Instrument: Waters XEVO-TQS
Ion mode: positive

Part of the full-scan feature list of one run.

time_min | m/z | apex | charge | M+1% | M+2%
0.15 | 140.218 | 1.1e7 | - | - | -
0.15 | 139.898 | 9.3e6 | - | - | -
0.15 | 139.577 | 7.1e6 | - | - | -
0.15 | 155.780 | 2.7e6 | - | - | -
0.15 | 156.100 | 2.5e6 | - | - | -
0.19 | 140.026 | 9.9e6 | - | - | -
0.19 | 139.642 | 8.0e6 | - | - | -
0.19 | 140.154 | 7.6e6 | - | - | -
0.19 | 140.090 | 7.1e6 | - | - | -
0.19 | 139.513 | 6.9e6 | - | - | -
0.19 | 156.164 | 2.0e6 | - | - | -
0.19 | 156.036 | 1.9e6 | - | - | -
0.22 | 139.770 | 7.1e6 | - | - | -
0.22 | 139.834 | 6.8e6 | - | - | -
0.22 | 183.637 | 1.9e6 | - | - | -
0.25 | 155.588 | 2.1e6 | - | - | -
0.25 | 279.818 | 1.1e6 | - | - | -
0.29 | 128.883 | 7.4e6 | - | - | -
0.29 | 128.819 | 7.2e6 | - | - | -
0.29 | 128.947 | 7.1e6 | - | - | -
0.29 | 129.203 | 6.2e6 | - | - | -
0.29 | 129.139 | 6.2e6 | - | - | -
0.29 | 128.755 | 6.0e6 | - | - | -
0.29 | 268.997 | 2.2e6 | - | - | -
0.29 | 268.869 | 2.0e6 | - | - | -
0.29 | 268.805 | 1.9e6 | - | - | -
0.32 | 269.061 | 2.9e6 | - | - | -
0.32 | 217.705 | 2.0e6 | - | - | -
0.32 | 160.583 | 1.9e6 | - | - | -
0.32 | 155.331 | 1.7e6 | - | - | -
0.32 | 336.807 | 1.5e6 | - | - | -
0.36 | 59.139 | 1.8e7 | - | - | -
0.36 | 59.203 | 1.5e7 | - | - | -
0.36 | 195.548 | 2.5e6 | - | - | -
0.36 | 218.281 | 2.3e6 | - | - | -
0.36 | 195.484 | 1.9e6 | - | - | -
0.36 | 197.469 | 1.9e6 | - | - | -
0.39 | 59.075 | 1.8e7 | - | - | -
0.39 | 59.011 | 1.6e7 | - | - | -
0.39 | 58.755 | 1.5e7 | - | - | -
